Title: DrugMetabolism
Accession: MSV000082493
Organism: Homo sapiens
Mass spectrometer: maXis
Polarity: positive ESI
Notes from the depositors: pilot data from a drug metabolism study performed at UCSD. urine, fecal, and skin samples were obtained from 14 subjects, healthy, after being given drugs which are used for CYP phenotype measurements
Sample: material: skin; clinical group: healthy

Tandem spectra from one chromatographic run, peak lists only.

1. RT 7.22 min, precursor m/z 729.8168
726.1644; 100
726.5015; 60
725.8309; 55
726.5918; 43
726.8309; 39
729.8148; 16
309.2784; 11
727.5952; 11
727.1655; 10
175.1317; 7
117.0845; 7
157.1256; 7
563.3740; 6
233.1768; 6
108.0826; 6
725.4868; 5
173.1513; 5
725.5890; 5
621.4160; 4
137.1040; 4
728.1849; 4
541.4036; 4
727.8326; 4
273.1859; 4
423.1888; 4
725.4053; 4
99.0762; 3
710.6502; 3
309.3093; 3
570.8310; 3
311.8804; 3
447.2938; 3
485.2382; 3
445.2751; 3
727.0616; 3

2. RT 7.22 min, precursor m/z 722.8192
233.1744; 100
283.2616; 100
117.0849; 71
664.4622; 55
175.1299; 52
505.3313; 52
467.3134; 52
663.4577; 50
679.4633; 47
99.0774; 47
204.0931; 45
497.3313; 43
248.1705; 40
409.2654; 40
273.1879; 38
261.1314; 34
554.3784; 33
597.3105; 32
87.0410; 30
607.3882; 30
410.2654; 28
495.2684; 28
213.1168; 28
157.1189; 27
247.8292; 27
137.1053; 27
680.4650; 27
175.0864; 26
467.7931; 26
306.2137; 25
349.2576; 25
539.2656; 25
685.4373; 24

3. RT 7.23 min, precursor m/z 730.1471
726.4969; 100
726.1617; 70
726.8298; 48
730.1488; 46
727.5917; 37
726.5867; 31
175.1305; 29
117.0875; 28
186.1237; 19
309.2832; 18
727.1733; 18
157.1208; 14
273.1866; 14
728.5865; 13
621.4177; 12
215.1413; 11
563.3775; 11
679.4569; 11
725.8071; 10
505.3343; 10
291.2151; 10
723.4703; 9
361.2556; 9
166.1253; 9
99.0763; 9
447.2855; 9
727.4925; 8
233.1785; 7
174.0680; 7
680.4634; 7
234.8350; 7
319.1654; 6
523.3925; 6
622.4188; 6
289.2309; 6
302.7092; 6

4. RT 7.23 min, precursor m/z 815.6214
815.6221; 100
215.1461; 11
177.1136; 8
126.0954; 7
654.5997; 7
737.9480; 7
471.3072; 6
811.7889; 6
540.3776; 6
654.5688; 6
797.5817; 6
337.1361; 6
561.7095; 5
126.0546; 5
256.2452; 5
309.3056; 5
438.2797; 5
794.5596; 5
116.1152; 5
737.4872; 5
811.7442; 5
163.1107; 5
235.1591; 5
321.2483; 5
340.0818; 5
737.5529; 5
812.9616; 5
149.0629; 4
207.0307; 4
306.2032; 4
309.2767; 4
355.1215; 4
364.2440; 4
555.3755; 4
557.3877; 4
586.3151; 4

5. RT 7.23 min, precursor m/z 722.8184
233.1738; 100
175.1306; 89
283.2626; 64
380.2413; 57
267.1776; 54
607.3893; 54
438.7903; 52
663.4443; 50
409.7741; 49
117.0871; 47
99.0768; 47
115.0735; 45
409.2621; 42
305.8696; 38
273.1832; 38
467.3099; 38
664.4594; 37
525.8490; 34
291.1729; 31
439.2052; 31
621.4126; 31
685.4321; 31
679.4559; 30
351.7251; 30
551.3228; 29
407.3032; 29
166.1231; 28
193.7703; 28
244.1622; 27
108.0825; 27
328.1798; 27
371.2324; 27

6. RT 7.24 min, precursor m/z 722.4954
117.0889; 100
175.1318; 95
233.1711; 81
467.3126; 79
663.4499; 77
438.2902; 73
380.2464; 61
215.1435; 58
305.8713; 55
137.1009; 54
607.3917; 53
409.7693; 51
157.1195; 50
621.4245; 49
389.2534; 47
438.7931; 47
554.8723; 46
409.2695; 43
496.3297; 43
267.1796; 40
496.8353; 40
302.2151; 39
679.4644; 38
583.8852; 38
447.2914; 37
186.1199; 37
283.2622; 36
261.1312; 36
291.2226; 36
664.4567; 34
331.2231; 34
613.4164; 33
108.0817; 33
410.2667; 33
247.8308; 32
612.4100; 32

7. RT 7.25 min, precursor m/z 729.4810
725.8296; 100
726.1657; 97
725.4967; 30
726.5005; 28
726.5960; 13
726.8314; 12
725.5895; 10
727.5660; 8
729.4771; 6
175.1332; 6
727.4974; 6
505.3307; 5
621.4279; 5
117.0861; 4
215.1442; 3

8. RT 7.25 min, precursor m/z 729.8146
726.1645; 100
725.8303; 70
726.4975; 59
726.8347; 35
726.5887; 19
729.8117; 16
727.1663; 14
727.5653; 11
175.1288; 10
725.4961; 8
117.0853; 7
233.1695; 7
87.0387; 6
99.0764; 6
621.4208; 5
108.0829; 5
447.2946; 4
505.3320; 4
679.4645; 4
309.2740; 4
157.1184; 3
725.5931; 3
137.1046; 3
228.8276; 3

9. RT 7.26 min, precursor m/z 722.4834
233.1714; 100
175.1301; 98
438.2866; 94
283.2623; 66
438.7931; 66
117.0855; 65
447.2946; 60
87.0414; 57
409.2698; 51
496.3330; 47
663.4548; 47
267.1785; 47
380.2454; 46
215.1638; 42
286.8556; 42
439.2952; 39
409.7677; 38
232.1100; 37
551.3245; 37
99.0762; 35
157.1181; 35
186.1241; 35
381.2509; 34
159.1406; 34
607.3885; 34
115.0724; 32
233.1094; 29
525.3472; 29
679.4525; 29
380.7441; 28
328.1843; 28
720.6447; 28
496.8443; 27
247.8263; 26
554.8667; 26

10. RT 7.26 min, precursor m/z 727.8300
725.8300; 100
726.1646; 85
725.4961; 76
725.5897; 22
233.1715; 5
505.3359; 4
117.0864; 4
725.7025; 4
87.0419; 4
621.4172; 3
273.1848; 3
664.4570; 3

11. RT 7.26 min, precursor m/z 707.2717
117.0873; 100
365.1359; 88
175.1305; 68
137.1036; 51
108.0815; 50
233.1716; 48
366.1411; 27
99.0755; 25
166.1259; 21
157.1205; 19
204.1524; 18
291.2160; 18
115.0728; 16
87.0370; 15
215.1488; 13
273.1885; 13
101.0904; 11
195.1477; 9
447.2896; 9
349.2656; 9
621.4202; 9
563.3666; 9
679.4582; 8
186.1213; 8
118.0896; 7
367.2708; 7
81.0260; 7
116.0757; 7
176.1343; 7
293.2072; 7
234.1776; 6
283.2585; 6
262.1958; 6
234.8321; 6
177.1270; 5
224.1667; 5

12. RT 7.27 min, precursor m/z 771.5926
771.5931; 100
769.6277; 27
769.6796; 19
233.1661; 7
297.2263; 6
117.0834; 6
592.9283; 6
768.4879; 5
749.4616; 5
737.1266; 5
291.2197; 5
579.0934; 4
299.7358; 4
767.6371; 4
167.1224; 4
137.0563; 4
768.8580; 4
769.5146; 4
769.7495; 4
769.8234; 4
189.1103; 4
235.1630; 4
348.1986; 4
603.3771; 4
719.5018; 4
725.8516; 4
302.2041; 3
309.2774; 3
674.5845; 3
746.4501; 3
132.1024; 3
206.1298; 3
769.8672; 3
101.0919; 3
108.0789; 3
331.1762; 3
